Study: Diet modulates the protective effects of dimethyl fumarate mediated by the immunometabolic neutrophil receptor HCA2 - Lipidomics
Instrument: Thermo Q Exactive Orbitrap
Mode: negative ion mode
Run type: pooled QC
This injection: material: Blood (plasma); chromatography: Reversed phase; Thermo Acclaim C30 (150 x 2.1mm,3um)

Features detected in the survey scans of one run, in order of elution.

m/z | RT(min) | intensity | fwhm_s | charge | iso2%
676.3987 | 13.62 | 4.7e4 | 18 | - | -
557.8357 | 13.62 | 4.5e4 | 18 | - | -
1538.5036 | 13.62 | 4.1e4 | 18 | - | -
428.0707 | 13.62 | 4.1e4 | 25 | - | -
1147.5676 | 13.62 | 4.0e4 | 40 | - | -
1215.5532 | 13.62 | 3.8e4 | 29 | - | -
858.7144 | 13.62 | 3.7e4 | 11 | - | -
862.6004 | 13.66 | 6.8e5 | 19 | 1 | -
609.5603 | 13.66 | 4.6e5 | 11 | 1 | 8
930.5885 | 13.66 | 1.4e5 | 16 | 1 | -
626.5507 | 13.66 | 1.3e5 | 13 | 1 | -
599.5314 | 13.66 | 8.6e4 | 11 | - | -
998.5768 | 13.66 | 7.0e4 | 16 | 1 | -
896.6419 | 13.66 | 5.8e4 | 26 | - | -
1470.5153 | 13.66 | 5.7e4 | 23 | 1 | -
1140.5316 | 13.66 | 5.1e4 | 34 | 1 | -
1072.5445 | 13.66 | 4.7e4 | 43 | - | -
1256.5178 | 13.66 | 4.5e4 | 37 | - | -
1004.5578 | 13.66 | 4.5e4 | 16 | - | -
1011.5920 | 13.66 | 4.3e4 | 47 | - | -
665.5062 | 13.66 | 4.2e4 | 83 | - | -
686.4275 | 13.66 | 4.1e4 | 22 | - | -
858.5405 | 13.66 | 4.0e4 | 13 | - | -
563.5544 | 13.70 | 2.2e5 | 13 | 1 | -
794.5747 | 13.70 | 1.3e5 | 16 | 1 | -
805.6478 | 13.70 | 7.2e4 | 16 | - | -
854.6325 | 13.70 | 4.0e4 | 13 | - | -
875.6896 | 13.73 | 6.1e5 | 14 | 1 | 15
870.6255 | 13.73 | 2.0e5 | 16 | 1 | -
943.6767 | 13.73 | 1.3e5 | 14 | 1 | -
1355.8453 | 13.73 | 7.3e4 | 14 | 1 | -
958.6196 | 13.73 | 7.1e4 | 19 | - | -
800.6119 | 13.73 | 6.0e4 | 19 | - | -
1079.6502 | 13.73 | 4.9e4 | 14 | - | -
890.6322 | 13.77 | 4.4e5 | 17 | 1 | 23
904.5724 | 13.77 | 2.3e5 | 14 | 1 | -
498.7860 | 13.77 | 1.8e5 | 23 | - | -
352.8545 | 13.77 | 1.2e5 | 30 | - | -
972.5604 | 13.77 | 1.0e5 | 17 | 1 | -
366.8702 | 13.77 | 8.9e4 | 40 | - | -
1040.5493 | 13.77 | 8.1e4 | 14 | 1 | -
1011.6654 | 13.77 | 6.4e4 | 12 | 1 | -
815.6677 | 13.77 | 5.7e4 | 14 | - | -
688.5914 | 13.77 | 5.0e4 | 12 | - | -
658.3962 | 13.77 | 4.8e4 | 25 | - | -
1026.6066 | 13.77 | 4.7e4 | 21 | - | -
783.6415 | 13.81 | 6.5e5 | 17 | 1 | 17
780.6390 | 13.81 | 6.0e5 | 12 | 1 | 14
979.6393 | 13.81 | 4.6e5 | 19 | 1 | 15
754.5787 | 13.81 | 2.9e5 | 12 | 1 | 13
512.8013 | 13.81 | 1.9e5 | 17 | - | -
816.6166 | 13.81 | 1.7e5 | 14 | 1 | 25
636.5964 | 13.81 | 1.2e5 | 17 | 1 | -
500.7864 | 13.81 | 1.1e5 | 19 | - | -
1646.9782 | 13.81 | 1.1e5 | 14 | 1 | 53
894.6268 | 13.81 | 9.5e4 | 12 | 1 | -
1510.9015 | 13.81 | 7.0e4 | 14 | 1 | 42
1108.5357 | 13.81 | 5.0e4 | 12 | - | -
1522.8111 | 13.81 | 4.7e4 | 14 | - | -
893.6245 | 13.81 | 4.6e4 | 10 | - | -
1604.8681 | 13.86 | 7.1e5 | 12 | 1 | 45
1672.8570 | 13.86 | 3.3e5 | 12 | 1 | 49
1047.6271 | 13.86 | 3.2e5 | 17 | 1 | 17
1115.6144 | 13.86 | 2.2e5 | 21 | 1 | 18
1469.3961 | 13.86 | 2.0e5 | 10 | 1 | -
1503.3883 | 13.86 | 1.8e5 | 8 | 1 | -
1183.6023 | 13.86 | 1.5e5 | 21 | 1 | 20
1537.3836 | 13.86 | 1.4e5 | 10 | 1 | -
1740.8445 | 13.86 | 1.4e5 | 12 | 1 | 37
1503.8912 | 13.86 | 1.3e5 | 10 | - | -
962.7193 | 13.86 | 1.2e5 | 12 | 1 | -
1571.3738 | 13.86 | 1.2e5 | 12 | 2 | -
1251.5884 | 13.86 | 1.1e5 | 21 | 1 | -
1136.8608 | 13.86 | 1.1e5 | 10 | - | -
1550.8947 | 13.86 | 1.0e5 | 14 | 1 | -
1387.8724 | 13.86 | 8.7e4 | 12 | 1 | -
682.6018 | 13.86 | 8.6e4 | 12 | 1 | -
1469.7049 | 13.86 | 7.6e4 | 12 | 1 | -
1605.3704 | 13.86 | 7.5e4 | 10 | - | -
994.9051 | 13.86 | 7.3e4 | 12 | 2 | -
1618.8871 | 13.86 | 7.0e4 | 14 | 1 | -
1639.3614 | 13.86 | 5.5e4 | 10 | - | -
972.6174 | 13.86 | 5.3e4 | 10 | - | -
822.5672 | 13.86 | 4.8e4 | 12 | - | -
367.2252 | 13.86 | 4.4e4 | 12 | - | -
1258.7620 | 13.86 | 4.3e4 | 12 | - | -
1594.8357 | 13.86 | 4.3e4 | 10 | 1 | -
1224.7687 | 13.86 | 3.6e4 | 10 | - | -
666.5120 | 13.90 | 5.4e5 | 170 | - | -
610.5805 | 13.90 | 4.7e5 | 10 | 1 | -
857.6791 | 13.90 | 4.2e5 | 28 | 1 | -
878.6527 | 13.90 | 3.7e5 | 12 | 1 | 40
956.6700 | 13.90 | 3.7e5 | 12 | 1 | -
656.5865 | 13.90 | 3.4e5 | 10 | 1 | -
1008.7219 | 13.90 | 2.7e5 | 17 | 1 | 19
905.6722 | 13.90 | 2.1e5 | 10 | 1 | -
932.7088 | 13.90 | 1.4e5 | 10 | - | -
925.6674 | 13.90 | 1.1e5 | 30 | - | -
926.9180 | 13.90 | 9.6e4 | 14 | 2 | -
673.5763 | 13.90 | 9.5e4 | 12 | - | -
1024.6591 | 13.90 | 9.1e4 | 12 | - | -
1076.7112 | 13.90 | 7.6e4 | 12 | - | -
960.9122 | 13.90 | 7.4e4 | 14 | 2 | -
646.5573 | 13.90 | 7.1e4 | 12 | - | -
993.6547 | 13.90 | 7.1e4 | 27 | 1 | -
892.9246 | 13.90 | 6.7e4 | 16 | 2 | -
762.5686 | 13.90 | 6.3e4 | 19 | - | -
1319.5763 | 13.90 | 6.0e4 | 19 | 1 | -
1061.6404 | 13.90 | 5.7e4 | 21 | 1 | -
698.5161 | 13.90 | 5.6e4 | 9 | - | -
1808.8331 | 13.90 | 4.8e4 | 14 | 1 | -
1265.6035 | 13.90 | 4.1e4 | 16 | - | -
1028.9004 | 13.90 | 4.1e4 | 10 | - | -
1455.5533 | 13.90 | 3.5e4 | 21 | - | -
1452.8994 | 13.94 | 1.5e5 | 12 | 1 | 37
1219.8104 | 13.94 | 6.6e4 | 14 | 1 | -
695.5506 | 13.94 | 5.4e4 | 11 | - | -
624.5599 | 13.94 | 4.8e4 | 11 | - | -
724.5320 | 13.94 | 3.9e4 | 12 | - | -
790.5442 | 13.97 | 7.3e4 | 11 | 1 | -
802.4889 | 13.97 | 5.0e4 | 79 | - | -
828.5974 | 14.01 | 4.1e5 | 11 | 1 | -
788.5849 | 14.01 | 3.5e5 | 15 | 1 | 18
1500.9204 | 14.01 | 3.0e5 | 13 | 1 | 41
846.5681 | 14.01 | 2.7e5 | 15 | 1 | 13
849.6746 | 14.01 | 2.6e5 | 15 | 1 | 17
820.6119 | 14.01 | 2.2e5 | 20 | 1 | 16
914.5557 | 14.01 | 1.5e5 | 15 | 1 | -
982.5435 | 14.01 | 1.1e5 | 15 | 1 | -
896.5841 | 14.01 | 8.2e4 | 15 | 1 | -
856.5724 | 14.01 | 5.8e4 | 13 | 1 | -
740.5638 | 14.01 | 5.3e4 | 11 | - | -
917.6606 | 14.01 | 5.2e4 | 13 | - | -
1032.5602 | 14.01 | 3.9e4 | 10 | - | -
706.5301 | 14.01 | 3.9e4 | 11 | - | -
873.6774 | 14.05 | 1.6e5 | 18 | 1 | -
864.6161 | 14.05 | 1.5e5 | 21 | 1 | -
918.6640 | 14.05 | 1.4e5 | 21 | 1 | -
1050.5309 | 14.05 | 8.6e4 | 15 | 1 | -
1118.5177 | 14.05 | 5.2e4 | 20 | - | -
986.6531 | 14.05 | 4.5e4 | 18 | 1 | -
964.5733 | 14.05 | 4.4e4 | 13 | 1 | -
1186.5050 | 14.05 | 3.8e4 | 13 | - | -
1569.9099 | 14.05 | 3.6e4 | 10 | - | -
862.6677 | 14.09 | 7.0e5 | 11 | 1 | 14
868.6479 | 14.09 | 4.4e5 | 20 | 1 | -
752.5638 | 14.09 | 3.4e5 | 13 | 1 | -
766.5791 | 14.09 | 2.3e5 | 13 | 1 | 12
930.6556 | 14.09 | 2.2e5 | 11 | 1 | -
852.6362 | 14.09 | 1.9e5 | 14 | 1 | 39
1265.8151 | 14.09 | 1.3e5 | 13 | 1 | 31
936.6358 | 14.09 | 7.7e4 | 18 | 1 | -
820.5528 | 14.09 | 7.4e4 | 11 | 1 | -
998.6435 | 14.09 | 7.0e4 | 14 | - | -
834.5681 | 14.09 | 5.2e4 | 8 | - | -
1072.6111 | 14.09 | 4.4e4 | 18 | - | -
808.6254 | 14.12 | 3.7e4 | 28 | - | -
802.6434 | 14.12 | 3.6e4 | 8 | - | -
953.6263 | 14.15 | 2.1e5 | 21 | 1 | 14
757.6256 | 14.15 | 2.1e5 | 21 | 1 | 15
1021.6142 | 14.15 | 1.6e5 | 19 | 1 | 14
1089.6020 | 14.15 | 1.2e5 | 21 | 1 | 19
1020.6195 | 14.15 | 1.0e5 | 21 | - | -
662.6125 | 14.15 | 9.8e4 | 13 | 1 | -
1157.5898 | 14.15 | 8.5e4 | 21 | 1 | -
1088.6063 | 14.15 | 8.4e4 | 19 | - | -
708.6186 | 14.15 | 7.2e4 | 11 | - | -
1225.5779 | 14.15 | 7.0e4 | 21 | 1 | -
1178.7827 | 14.15 | 6.1e4 | 13 | - | -
880.5728 | 14.15 | 5.9e4 | 14 | 1 | -
668.5193 | 14.15 | 5.4e4 | 88 | - | -
735.5041 | 14.15 | 5.1e4 | 85 | - | -
1293.5661 | 14.15 | 5.0e4 | 26 | 1 | -
1361.5560 | 14.15 | 4.0e4 | 18 | - | -
870.5673 | 14.19 | 6.0e5 | 12 | 1 | 18
914.6152 | 14.19 | 3.5e5 | 21 | 1 | 15
938.5553 | 14.19 | 3.3e5 | 12 | 1 | 20
812.5851 | 14.19 | 3.2e5 | 14 | 1 | -
1006.5426 | 14.19 | 2.8e5 | 12 | 1 | -
982.6028 | 14.19 | 2.3e5 | 18 | 1 | 14
1074.5295 | 14.19 | 1.8e5 | 12 | 1 | -
1050.5905 | 14.19 | 1.8e5 | 18 | 1 | -
786.6055 | 14.19 | 1.8e5 | 21 | 1 | -
1142.5169 | 14.19 | 1.5e5 | 12 | 1 | -
1118.5780 | 14.19 | 1.5e5 | 18 | 1 | 17
1186.5653 | 14.19 | 1.1e5 | 21 | 1 | -
1210.5036 | 14.19 | 9.1e4 | 14 | 1 | 29
1254.5526 | 14.19 | 7.8e4 | 21 | 1 | -
1278.4902 | 14.19 | 7.1e4 | 12 | 1 | -
1323.3318 | 14.19 | 6.7e4 | 12 | - | -
1147.7875 | 14.19 | 6.4e4 | 12 | 1 | -
1322.5417 | 14.19 | 6.4e4 | 21 | - | -
1322.3329 | 14.19 | 5.0e4 | 9 | - | -
1346.4789 | 14.19 | 5.0e4 | 14 | - | -
1156.5942 | 14.19 | 5.0e4 | 16 | - | -
1390.5299 | 14.19 | 4.4e4 | 21 | 1 | -
860.5387 | 14.19 | 3.9e4 | 12 | - | -
937.6757 | 14.19 | 3.6e4 | 21 | 1 | -
906.5882 | 14.24 | 2.8e5 | 15 | 1 | 19
908.6448 | 14.24 | 2.3e5 | 23 | 1 | -
952.6315 | 14.24 | 1.5e5 | 21 | - | -
974.5759 | 14.24 | 1.5e5 | 15 | 1 | 22
869.6810 | 14.24 | 1.4e5 | 16 | 1 | 20
1042.5642 | 14.24 | 1.3e5 | 15 | 1 | 24
1193.7944 | 14.24 | 1.0e5 | 14 | 1 | -
840.6610 | 14.28 | 8.3e5 | 15 | 1 | -
892.6479 | 14.28 | 7.2e5 | 22 | 1 | -
910.6583 | 14.28 | 5.3e5 | 21 | - | -
794.6553 | 14.28 | 4.1e5 | 15 | 1 | 13
960.6358 | 14.28 | 1.4e5 | 17 | 1 | -
830.6334 | 14.28 | 1.4e5 | 10 | 1 | -
978.6468 | 14.28 | 9.5e4 | 17 | - | -
1110.5517 | 14.28 | 7.6e4 | 15 | 1 | -
1028.6246 | 14.28 | 7.2e4 | 22 | 1 | -
1178.5401 | 14.28 | 6.9e4 | 15 | 1 | -
1096.6127 | 14.28 | 6.1e4 | 19 | 1 | -
1046.6361 | 14.28 | 5.4e4 | 17 | - | -
1114.6228 | 14.28 | 5.1e4 | 15 | - | -
1246.5271 | 14.28 | 5.0e4 | 12 | - | -
966.6998 | 14.28 | 4.4e4 | 9 | - | -
976.6372 | 14.28 | 4.1e4 | 32 | 1 | -
1182.6110 | 14.28 | 4.0e4 | 10 | - | -
1164.6001 | 14.28 | 3.9e4 | 19 | 1 | -
922.6576 | 14.28 | 3.9e4 | 15 | - | -
850.6377 | 14.28 | 3.8e4 | 12 | - | -
940.6751 | 14.32 | 2.9e5 | 12 | 1 | 18
889.6777 | 14.32 | 1.4e5 | 12 | 1 | -
864.6604 | 14.32 | 1.3e5 | 18 | 1 | -
1179.8149 | 14.32 | 1.0e5 | 13 | 1 | -
1008.6626 | 14.32 | 8.7e4 | 12 | 1 | -
1293.8076 | 14.32 | 5.2e4 | 10 | - | -
916.7135 | 14.32 | 4.6e4 | 9 | - | -
1494.9086 | 14.32 | 4.1e4 | 15 | 1 | -
666.6070 | 14.32 | 3.8e4 | 16 | - | -
1225.8197 | 14.35 | 1.8e5 | 16 | 1 | 27
716.5271 | 14.35 | 8.4e4 | 16 | 1 | -
854.6759 | 14.35 | 7.0e4 | 15 | - | -
944.6784 | 14.35 | 5.2e4 | 18 | - | -
934.6941 | 14.35 | 4.3e4 | 10 | 1 | -
866.6316 | 14.39 | 5.5e5 | 20 | 1 | -
655.3382 | 14.39 | 3.0e5 | 14 | 1 | 60
734.4458 | 14.39 | 2.1e5 | 14 | 1 | -
720.3939 | 14.39 | 1.4e5 | 11 | - | -
679.3818 | 14.39 | 1.3e5 | 11 | - | -
710.3645 | 14.39 | 9.6e4 | 11 | - | -
934.6202 | 14.39 | 9.2e4 | 20 | 1 | -
578.8712 | 14.39 | 6.5e4 | 36 | - | -
828.5789 | 14.39 | 5.7e4 | 28 | - | -
466.9397 | 14.39 | 5.2e4 | 30 | - | -
510.8831 | 14.39 | 5.0e4 | 36 | - | -
782.8344 | 14.39 | 4.4e4 | 25 | - | -
582.8827 | 14.39 | 4.4e4 | 23 | - | -
928.8392 | 14.39 | 4.0e4 | 23 | - | -
632.9268 | 14.39 | 4.0e4 | 13 | - | -
1070.5942 | 14.39 | 3.7e4 | 13 | - | -
698.8761 | 14.39 | 3.5e4 | 25 | - | -
675.3956 | 14.44 | 8.0e5 | 11 | 1 | 11
792.6158 | 14.44 | 4.5e5 | 23 | 1 | 15
588.8999 | 14.44 | 4.3e5 | 22 | 1 | -
848.5823 | 14.44 | 4.2e5 | 14 | 1 | -
520.9120 | 14.44 | 3.1e5 | 35 | 1 | -
656.8881 | 14.44 | 2.7e5 | 22 | 1 | -
916.5711 | 14.44 | 2.1e5 | 14 | 1 | -
984.5587 | 14.44 | 1.9e5 | 14 | 1 | 23
724.8756 | 14.44 | 1.9e5 | 28 | - | -
602.9156 | 14.44 | 1.8e5 | 18 | - | -
689.4114 | 14.44 | 1.6e5 | 11 | - | -
1052.5456 | 14.44 | 1.6e5 | 14 | 1 | -
702.5473 | 14.44 | 1.5e5 | 17 | 1 | -
742.5788 | 14.44 | 1.3e5 | 14 | 1 | -
1120.5326 | 14.44 | 1.3e5 | 14 | 1 | -
670.9038 | 14.44 | 1.2e5 | 22 | - | -
734.5004 | 14.44 | 1.2e5 | 95 | - | -
452.9243 | 14.44 | 1.2e5 | 37 | - | -
534.9276 | 14.44 | 1.2e5 | 36 | - | -
792.8630 | 14.44 | 1.2e5 | 23 | - | -
1188.5202 | 14.44 | 9.9e4 | 14 | - | -
311.2025 | 14.44 | 9.4e4 | 17 | - | -
738.8914 | 14.44 | 9.3e4 | 33 | - | -
311.1694 | 14.44 | 8.2e4 | 33 | - | -
315.0423 | 14.44 | 8.1e4 | 98 | - | -
316.9484 | 14.44 | 8.1e4 | 37 | - | -
806.8790 | 14.44 | 7.4e4 | 23 | - | -
378.1544 | 14.44 | 7.3e4 | 23 | 1 | -
384.9364 | 14.44 | 6.8e4 | 23 | - | -
1256.5054 | 14.44 | 6.8e4 | 14 | - | -
807.6160 | 14.44 | 6.6e4 | 13 | - | -
646.8594 | 14.44 | 6.2e4 | 39 | - | -
714.8470 | 14.44 | 6.2e4 | 30 | - | -
860.8508 | 14.44 | 6.0e4 | 25 | - | -
874.8662 | 14.44 | 4.9e4 | 20 | - | -
294.1799 | 14.44 | 4.8e4 | 23 | - | -
860.5997 | 14.44 | 4.6e4 | 18 | - | -
960.4453 | 14.44 | 4.2e4 | 43 | - | -
459.3283 | 14.44 | 4.2e4 | 89 | - | -
497.1404 | 14.44 | 4.0e4 | 43 | - | -
344.9991 | 14.44 | 3.9e4 | 88 | - | -
429.1521 | 14.44 | 3.7e4 | 71 | - | -
409.3124 | 14.44 | 3.6e4 | 23 | - | -
911.6526 | 14.50 | 7.0e5 | 21 | 1 | 17
814.6446 | 14.50 | 6.2e5 | 15 | 1 | -
783.6404 | 14.50 | 4.6e5 | 18 | 1 | 12
754.5783 | 14.50 | 4.6e5 | 13 | 1 | -
979.6387 | 14.50 | 3.9e5 | 18 | 1 | 18
768.6386 | 14.50 | 3.6e5 | 15 | 1 | 14
1115.6136 | 14.50 | 2.0e5 | 18 | 1 | 19
1183.6017 | 14.50 | 1.8e5 | 18 | 1 | 18
680.6222 | 14.50 | 1.3e5 | 15 | 1 | -
882.6300 | 14.50 | 1.1e5 | 18 | - | -
1251.5873 | 14.50 | 1.1e5 | 15 | 1 | -
1319.5746 | 14.50 | 1.0e5 | 15 | 1 | -
822.5668 | 14.50 | 9.3e4 | 13 | - | -
1256.6587 | 14.50 | 7.6e4 | 13 | - | -
1387.5637 | 14.50 | 7.2e4 | 18 | 1 | -
726.6291 | 14.50 | 7.1e4 | 11 | - | -
896.6408 | 14.50 | 6.0e4 | 11 | - | -
732.5944 | 14.50 | 5.8e4 | 20 | - | -
796.5894 | 14.50 | 5.2e4 | 13 | - | -
1455.5534 | 14.50 | 5.1e4 | 15 | - | -
958.5432 | 14.50 | 4.7e4 | 15 | - | -
984.7103 | 14.54 | 8.0e5 | 13 | 1 | 22
784.4461 | 14.54 | 3.3e5 | 9 | - | -
796.5509 | 14.54 | 2.8e5 | 16 | 1 | -
1047.6265 | 14.54 | 2.7e5 | 18 | 1 | 21
774.4172 | 14.54 | 2.7e5 | 9 | - | -
914.6588 | 14.54 | 2.7e5 | 13 | 1 | -
836.6423 | 14.54 | 2.6e5 | 15 | 1 | 48
1052.6979 | 14.54 | 2.4e5 | 13 | 1 | -
862.5997 | 14.54 | 1.9e5 | 16 | 1 | -
1470.9074 | 14.54 | 1.5e5 | 13 | 1 | -
864.5383 | 14.54 | 1.3e5 | 13 | - | -
932.5255 | 14.54 | 1.2e5 | 16 | - | -
1508.9227 | 14.54 | 1.1e5 | 13 | 1 | -
1120.6848 | 14.54 | 1.1e5 | 13 | - | -
1188.6726 | 14.54 | 1.0e5 | 13 | - | -
982.6468 | 14.54 | 8.1e4 | 13 | - | -
1074.6803 | 14.54 | 6.2e4 | 13 | - | -
629.4946 | 14.54 | 6.1e4 | 13 | - | -
394.8914 | 14.54 | 5.6e4 | 23 | - | -
1136.4902 | 14.54 | 5.5e4 | 13 | - | -
898.6549 | 14.54 | 4.5e4 | 16 | - | -
872.5813 | 14.60 | 8.0e5 | 16 | 1 | 17
814.5996 | 14.60 | 5.8e5 | 16 | 1 | -
940.5696 | 14.60 | 4.0e5 | 12 | 1 | -
1008.5577 | 14.60 | 3.3e5 | 12 | 1 | -
1076.5454 | 14.60 | 2.2e5 | 12 | 1 | -
1016.7294 | 14.60 | 2.1e5 | 13 | - | -
1144.5324 | 14.60 | 1.5e5 | 12 | - | -
1212.5197 | 14.60 | 1.2e5 | 12 | - | -
882.5869 | 14.60 | 1.1e5 | 12 | 1 | -
962.6500 | 14.60 | 9.9e4 | 16 | - | -
954.6078 | 14.60 | 6.2e4 | 16 | - | -
514.8016 | 14.60 | 5.3e4 | 15 | - | -
1022.5939 | 14.60 | 4.8e4 | 12 | - | -
366.8698 | 14.60 | 4.4e4 | 18 | - | -
527.4485 | 14.60 | 4.2e4 | 15 | - | -
892.4577 | 14.60 | 4.2e4 | 76 | - | -
818.6298 | 14.65 | 7.2e5 | 26 | 1 | 14
894.6615 | 14.65 | 5.8e5 | 26 | 1 | 14
810.4597 | 14.65 | 2.4e5 | 16 | 1 | -
800.4328 | 14.65 | 2.2e5 | 16 | 1 | -
886.6170 | 14.65 | 9.5e4 | 16 | 1 | -
758.6095 | 14.65 | 7.6e4 | 16 | 1 | -
824.4743 | 14.65 | 7.0e4 | 12 | - | -
914.5531 | 14.70 | 3.7e5 | 13 | - | -
1333.5870 | 14.70 | 3.4e5 | 16 | - | -
1266.6030 | 14.70 | 3.0e5 | 26 | - | -
846.5641 | 14.76 | 8.5e5 | 13 | 1 | -
1063.6447 | 14.76 | 5.0e5 | 22 | 1 | -
824.6630 | 14.76 | 4.2e5 | 13 | - | -
1075.6549 | 14.76 | 3.2e5 | 23 | 1 | -
704.5614 | 14.76 | 3.1e5 | 16 | - | -
1593.2586 | 14.76 | 2.7e5 | 20 | - | -
1131.6297 | 14.76 | 2.6e5 | 26 | - | -
1139.5803 | 14.76 | 2.4e5 | 26 | 1 | -
1953.2536 | 14.76 | 1.9e5 | 20 | - | -
2078.2814 | 14.76 | 1.9e5 | 20 | 1 | -
936.6297 | 14.76 | 1.9e5 | 20 | 1 | -
872.6390 | 14.76 | 1.6e5 | 19 | 1 | -
842.6288 | 14.76 | 1.5e5 | 23 | - | -
939.6787 | 14.80 | 7.2e5 | 20 | 1 | -
874.6661 | 14.80 | 6.8e5 | 17 | 1 | -
2618.9861 | 14.80 | 6.2e5 | 14 | - | -
1942.2970 | 14.80 | 6.1e5 | 17 | 1 | 68
1002.6017 | 14.80 | 5.7e5 | 14 | - | -
915.6343 | 14.80 | 5.2e5 | 20 | 1 | 46
901.7029 | 14.80 | 5.0e5 | 17 | 1 | -
1071.5915 | 14.80 | 4.5e5 | 26 | 1 | -
2755.9611 | 14.80 | 4.1e5 | 17 | - | -
1679.1124 | 14.80 | 4.1e5 | 10 | - | -
2010.2836 | 14.80 | 4.0e5 | 20 | 1 | 67
920.6752 | 14.80 | 3.5e5 | 20 | 1 | -
2686.9754 | 14.80 | 3.5e5 | 14 | 1 | -
293.1756 | 14.80 | 3.4e5 | 33 | - | -
1007.6639 | 14.80 | 3.0e5 | 20 | 1 | -
1017.6180 | 14.80 | 2.7e5 | 17 | 1 | -
1817.2874 | 14.80 | 2.6e5 | 14 | - | -
983.6190 | 14.80 | 2.5e5 | 23 | - | -
798.5974 | 14.80 | 2.5e5 | 14 | 1 | -
957.6003 | 14.80 | 2.4e5 | 14 | - | -
